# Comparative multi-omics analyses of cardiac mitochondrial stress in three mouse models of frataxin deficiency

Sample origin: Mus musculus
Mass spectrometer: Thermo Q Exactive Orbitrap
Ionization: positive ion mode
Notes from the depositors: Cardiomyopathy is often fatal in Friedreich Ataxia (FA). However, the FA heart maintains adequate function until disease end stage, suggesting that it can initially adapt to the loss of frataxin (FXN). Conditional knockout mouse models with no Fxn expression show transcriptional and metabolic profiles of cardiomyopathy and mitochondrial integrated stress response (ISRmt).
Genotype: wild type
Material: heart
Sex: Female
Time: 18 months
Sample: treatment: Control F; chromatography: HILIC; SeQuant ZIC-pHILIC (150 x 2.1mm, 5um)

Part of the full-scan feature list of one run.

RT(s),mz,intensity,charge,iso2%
595,721.889,1.9e5,-,-
595,267.118,1.6e5,-,-
595,416.185,8.6e4,-,-
595,266.154,8.2e4,-,-
595,679.338,5.8e4,-,-
596,72.055,4.9e5,-,-
596,132.446,3.2e5,-,-
596,263.169,1.9e5,-,-
596,72.927,5.3e4,-,-
599,114.062,5.0e5,-,-
599,253.061,4.9e5,-,-
599,852.959,4.8e5,2,-
599,809.405,2.9e5,-,-
599,126.055,2.8e5,-,-
599,230.045,2.8e5,-,-
599,578.416,2.2e5,-,-
599,152.071,2.2e5,-,-
599,432.162,2.1e5,-,-
600,984.028,4.3e5,2,-
600,125.107,1.8e5,-,-
600,139.123,1.7e5,-,-
601,787.924,2.4e5,-,-
601,331.002,1.6e5,-,-
602,137.071,2.7e5,-,-
604,245.136,4.0e5,-,-
604,147.077,3.7e5,-,-
604,113.071,1.9e5,-,-
604,798.413,1.6e5,-,-
604,276.077,8.5e4,-,-
605,159.113,2.1e5,-,-
605,231.093,1.6e5,-,-
605,182.081,1.2e5,-,-
606,72.055,3.3e5,-,-
607,754.373,3.4e5,1,-
607,110.071,3.1e5,-,-
607,182.032,2.1e5,-,-
607,376.176,1.4e5,-,-
607,142.123,1.3e5,-,-
607,929.483,1.0e5,-,-
608,249.156,5.1e5,-,-
608,343.164,4.8e5,-,-
608,245.107,3.5e5,-,-
608,678.336,3.1e5,-,-
608,90.057,1.6e5,-,-
608,227.125,1.6e5,-,-
608,623.303,1.5e5,-,-
608,810.406,1.3e5,-,-
608,367.066,1.0e5,-,-
608,309.227,9.8e4,-,-
610,112.050,3.8e5,-,-
610,190.130,3.3e5,-,-
610,547.268,2.4e5,-,-
610,127.032,1.8e5,-,-
610,174.128,1.4e5,-,-
610,91.052,1.3e5,-,-
610,514.217,6.3e4,-,-
611,149.060,3.0e5,-,-
611,102.066,3.0e5,-,-
611,138.066,2.2e5,-,-
611,114.073,2.0e5,-,-
611,272.017,1.9e5,-,-
611,132.044,1.8e5,-,-
611,144.102,1.7e5,-,-
611,139.018,1.6e5,-,-
611,156.138,1.5e5,-,-
611,80.049,1.2e5,-,-
611,127.086,1.0e5,-,-
611,492.234,9.5e4,-,-
611,154.050,9.3e4,-,-
611,213.072,9.1e4,-,-
611,172.169,9.0e4,-,-
611,150.077,7.9e4,-,-
612,247.166,4.4e5,-,-
612,287.146,2.9e5,-,-
612,383.147,2.9e5,-,-
612,132.096,2.1e5,-,-
612,158.081,1.7e5,-,-
612,114.059,1.2e5,-,-
612,132.056,1.1e5,-,-
612,85.028,1.1e5,-,-
612,203.223,1.1e5,-,-
612,185.165,1.0e5,-,-
612,184.090,1.0e5,-,-
612,274.013,9.3e4,-,-
612,89.071,9.1e4,-,-
612,164.143,8.4e4,-,-
612,325.154,7.5e4,-,-
612,118.123,7.5e4,-,-
612,344.168,7.4e4,-,-
612,307.109,5.8e4,-,-
613,400.109,1.5e5,-,-
613,140.082,1.1e5,-,-
613,199.039,9.9e4,-,-
613,229.050,8.0e4,-,-
613,228.054,7.7e4,-,-
613,277.201,7.4e4,-,-
613,191.081,7.0e4,-,-
613,459.184,6.9e4,-,-
613,156.033,6.6e4,-,-
614,180.087,2.0e5,-,-
